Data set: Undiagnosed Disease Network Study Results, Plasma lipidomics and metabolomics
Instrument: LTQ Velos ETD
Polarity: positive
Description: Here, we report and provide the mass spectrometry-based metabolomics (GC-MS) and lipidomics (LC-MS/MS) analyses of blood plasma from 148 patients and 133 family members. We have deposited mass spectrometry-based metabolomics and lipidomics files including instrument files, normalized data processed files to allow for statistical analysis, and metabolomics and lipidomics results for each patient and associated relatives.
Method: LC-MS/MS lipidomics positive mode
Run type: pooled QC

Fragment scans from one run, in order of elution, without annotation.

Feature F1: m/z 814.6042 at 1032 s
peakList <- data.frame(mz_array = c(146.9817, 184.0733, 342.3075, 513.2371, 609.4869, 629.5417, 631.4686, 755.4604),
  intensity_array = c(363, 144, 35, 36, 203, 54, 999, 129))

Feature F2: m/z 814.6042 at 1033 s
peakList <- data.frame(mz_array = c(627.6306, 628.7166, 629.6721, 631.5799, 755.5491, 756.6376),
  intensity_array = c(47, 81, 389, 108, 999, 180))

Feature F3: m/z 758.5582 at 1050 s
peakList <- data.frame(mz_array = c(184.0449, 185.0738, 186.0575, 699.5474),
  intensity_array = c(999, 252, 68, 37))

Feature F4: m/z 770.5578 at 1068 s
peakList <- data.frame(mz_array = c(184.0433, 185.0235, 186.0297, 645.6523, 646.5410),
  intensity_array = c(999, 258, 81, 31, 84))

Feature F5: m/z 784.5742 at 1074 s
peakList <- data.frame(mz_array = c(184.0339, 184.9944, 186.0215),
  intensity_array = c(999, 182, 32))

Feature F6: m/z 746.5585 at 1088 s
peakList <- data.frame(mz_array = c(184.0499, 185.0271, 186.0476, 362.2198, 385.3225, 621.6336, 622.5149, 686.6586, 687.4874, 728.5835, 729.5366),
  intensity_array = c(999, 208, 102, 190, 72, 43, 291, 30, 31, 103, 98))

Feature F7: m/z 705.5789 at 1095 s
peakList <- data.frame(mz_array = c(184.0812, 185.0617, 186.0840, 686.6489, 687.7438),
  intensity_array = c(999, 270, 88, 57, 114))

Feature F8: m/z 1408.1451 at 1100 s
peakList <- data.frame(mz_array = c(703.6709, 704.5820, 705.5217, 717.6334, 718.6259, 886.1599, 886.7631, 887.6602, 888.6178),
  intensity_array = c(856, 999, 213, 38, 47, 77, 534, 798, 206))

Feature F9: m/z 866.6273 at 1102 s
peakList <- data.frame(mz_array = c(681.6447, 806.4118, 807.7451, 808.6826, 828.6472, 829.6889, 848.8060),
  intensity_array = c(37, 32, 146, 999, 285, 112, 202))

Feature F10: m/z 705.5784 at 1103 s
peakList <- data.frame(mz_array = c(124.9996, 184.0730, 185.0766, 186.0773),
  intensity_array = c(32, 999, 260, 104))

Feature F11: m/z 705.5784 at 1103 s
peakList <- data.frame(mz_array = c(184.0711, 185.0583, 186.0936, 686.6847, 687.6740),
  intensity_array = c(999, 277, 97, 59, 117))

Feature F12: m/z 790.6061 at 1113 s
peakList <- data.frame(mz_array = c(184.0388, 649.5457, 732.5956),
  intensity_array = c(223, 102, 999))

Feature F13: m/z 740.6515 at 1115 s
peakList <- data.frame(mz_array = c(184.0388, 185.0422, 186.0565, 599.6816, 710.8064, 722.6892),
  intensity_array = c(999, 232, 89, 53, 109, 157))

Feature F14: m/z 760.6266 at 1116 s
peakList <- data.frame(mz_array = c(146.9818, 184.0732, 185.0769, 577.5624, 701.5551, 760.6287),
  intensity_array = c(102, 215, 48, 999, 482, 39))

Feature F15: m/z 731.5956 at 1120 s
peakList <- data.frame(mz_array = c(184.0731, 185.0767, 186.0775),
  intensity_array = c(999, 250, 108))

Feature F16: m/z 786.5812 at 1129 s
peakList <- data.frame(mz_array = c(124.9998, 184.0731, 185.0768, 186.0775, 187.0809, 645.4844),
  intensity_array = c(36, 999, 403, 374, 68, 79))

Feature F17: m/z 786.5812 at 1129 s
peakList <- data.frame(mz_array = c(184.0565, 185.0255, 186.0033, 187.0612, 645.4545, 743.4639),
  intensity_array = c(999, 395, 312, 50, 251, 315))

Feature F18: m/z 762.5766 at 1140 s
peakList <- data.frame(mz_array = c(124.9998, 184.0732, 185.0768, 186.0775, 187.0809),
  intensity_array = c(37, 999, 421, 414, 92))

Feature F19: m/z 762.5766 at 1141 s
peakList <- data.frame(mz_array = c(184.0441, 185.0455, 186.0260, 187.0352),
  intensity_array = c(999, 461, 513, 131))

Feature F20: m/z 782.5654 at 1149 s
peakList <- data.frame(mz_array = c(184.0602, 598.5702, 599.6245, 721.6749, 722.5841, 723.5696),
  intensity_array = c(175, 106, 47, 105, 999, 552))

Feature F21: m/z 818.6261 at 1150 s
peakList <- data.frame(mz_array = c(184.0512, 635.6841, 677.5359, 759.5079, 760.6812, 780.5482, 781.5441),
  intensity_array = c(999, 32, 49, 302, 152, 144, 50))

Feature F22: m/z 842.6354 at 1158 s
peakList <- data.frame(mz_array = c(659.7169, 783.6311, 784.7257),
  intensity_array = c(100, 999, 873))

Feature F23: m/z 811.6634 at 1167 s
peakList <- data.frame(mz_array = c(184.0593, 185.0383, 186.0916, 753.7280),
  intensity_array = c(999, 169, 55, 107))

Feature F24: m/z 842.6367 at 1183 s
peakList <- data.frame(mz_array = c(184.0863, 550.4855, 657.7323, 701.4753, 767.6204, 782.6684, 783.6033, 784.6799),
  intensity_array = c(254, 45, 48, 35, 33, 167, 999, 765))

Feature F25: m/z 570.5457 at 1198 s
peakList <- data.frame(mz_array = c(123.1528, 135.0836, 149.1353, 225.2103, 272.3018, 311.3661, 328.2586, 496.5848, 552.3401, 553.3837, 570.5535),
  intensity_array = c(5, 9, 5, 44, 104, 6, 20, 17, 10, 46, 999))

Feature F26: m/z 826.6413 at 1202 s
peakList <- data.frame(mz_array = c(184.1532, 195.1935, 283.2570, 377.3926, 462.4297, 463.7028, 464.3489, 465.4529, 490.4075, 516.7103, 520.4025, 525.6902, 534.5118, 540.3909, 564.2287, 586.4133, 636.5344, 641.6793, 643.6248, 654.0499, 666.0988, 685.4119, 711.1444, 720.9013, 739.5204, 767.5604, 768.7509, 781.3334, 790.7712, 791.7120, 795.6741, 796.5621, 808.6663, 809.5150, 818.0345, 826.6403),
  intensity_array = c(99, 30, 33, 30, 110, 109, 96, 29, 32, 63, 39, 80, 31, 37, 37, 34, 46, 39, 93, 30, 44, 74, 33, 35, 57, 771, 393, 48, 59, 66, 32, 67, 113, 171, 31, 999))

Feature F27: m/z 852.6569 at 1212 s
peakList <- data.frame(mz_array = c(283.2967, 302.1616, 478.3828, 480.6609, 490.4340, 512.5557, 536.3268, 551.7835, 555.4172, 579.6899, 669.6523, 685.6910, 696.5852, 710.3368, 721.6115, 724.4257, 735.5394, 736.3146, 754.6625, 756.8544, 762.6304, 763.5736, 767.5577, 790.8254, 792.3895, 793.5831, 794.6405, 795.4037, 801.4937, 804.2987, 816.7669, 817.6172, 821.9841, 833.7725, 834.7625, 835.6472),
  intensity_array = c(66, 62, 64, 49, 193, 45, 78, 46, 46, 43, 77, 50, 41, 44, 57, 62, 999, 81, 47, 50, 45, 47, 45, 49, 385, 624, 502, 66, 42, 57, 119, 66, 42, 60, 239, 104))

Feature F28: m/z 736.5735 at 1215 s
peakList <- data.frame(mz_array = c(124.9997, 184.0732, 185.0768, 186.0775),
  intensity_array = c(34, 999, 245, 102))

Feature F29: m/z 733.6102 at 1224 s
peakList <- data.frame(mz_array = c(184.0730, 185.0767, 186.0775),
  intensity_array = c(999, 257, 101))

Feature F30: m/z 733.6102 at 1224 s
peakList <- data.frame(mz_array = c(184.0875, 185.0635, 186.1180, 715.6786),
  intensity_array = c(999, 291, 105, 167))

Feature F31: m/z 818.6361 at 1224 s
peakList <- data.frame(mz_array = c(184.0424, 675.8704, 677.5341, 689.7402, 759.6498, 760.6956, 761.3124),
  intensity_array = c(201, 49, 37, 36, 373, 999, 44))

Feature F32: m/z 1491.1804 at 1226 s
peakList <- data.frame(mz_array = c(731.6425, 732.6335, 745.6128, 760.6360, 761.6232, 774.6205, 775.6554, 943.6647, 944.6742),
  intensity_array = c(558, 401, 40, 752, 615, 76, 57, 999, 942))

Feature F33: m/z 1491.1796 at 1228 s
peakList <- data.frame(mz_array = c(731.6688, 745.6804, 760.6871, 774.7170, 943.1610, 943.7703),
  intensity_array = c(555, 38, 772, 91, 101, 999))

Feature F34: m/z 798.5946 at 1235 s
peakList <- data.frame(mz_array = c(184.0867, 739.5839),
  intensity_array = c(442, 999))

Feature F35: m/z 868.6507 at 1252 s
peakList <- data.frame(mz_array = c(464.3773, 502.4736, 506.3969, 584.4222, 808.7509, 809.7356, 810.7205),
  intensity_array = c(40, 105, 55, 53, 177, 204, 999))

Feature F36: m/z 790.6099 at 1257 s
peakList <- data.frame(mz_array = c(124.9997, 184.0731, 185.0768, 186.0775, 187.0810),
  intensity_array = c(40, 999, 416, 435, 90))

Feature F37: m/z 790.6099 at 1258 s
peakList <- data.frame(mz_array = c(184.0759, 185.0454, 186.0176, 187.0635),
  intensity_array = c(999, 404, 389, 98))

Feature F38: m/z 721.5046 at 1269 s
peakList <- data.frame(mz_array = c(169.1716, 184.0731, 185.0773, 227.0778, 280.3009, 287.1322, 408.0620, 422.7074, 434.7375, 446.0198, 551.3233, 574.0328, 705.0545),
  intensity_array = c(48, 999, 182, 43, 163, 50, 56, 39, 56, 47, 49, 51, 45))

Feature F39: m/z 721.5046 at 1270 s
peakList <- data.frame(mz_array = c(184.0539, 185.1547, 280.3044, 284.2623, 345.1289, 459.3475, 466.4388, 552.7960, 580.6648, 591.6155, 596.6266, 597.4683, 602.3369, 603.4244, 645.6755, 649.3126, 661.5128, 663.6430, 685.6335, 686.3212, 703.5195, 713.4957),
  intensity_array = c(999, 242, 101, 52, 48, 74, 114, 55, 49, 54, 94, 121, 31, 81, 38, 42, 45, 56, 37, 56, 51, 99))

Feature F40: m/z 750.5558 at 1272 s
peakList <- data.frame(mz_array = c(184.0525, 185.0253, 186.0143, 361.2992, 364.2285, 387.4319, 390.2478, 392.3334, 603.6464, 609.6161, 625.5579, 626.5511, 651.5417, 652.6069, 663.5033, 706.5242, 707.5697, 732.6072),
  intensity_array = c(999, 193, 49, 31, 144, 50, 165, 111, 34, 45, 717, 609, 32, 34, 93, 55, 56, 68))
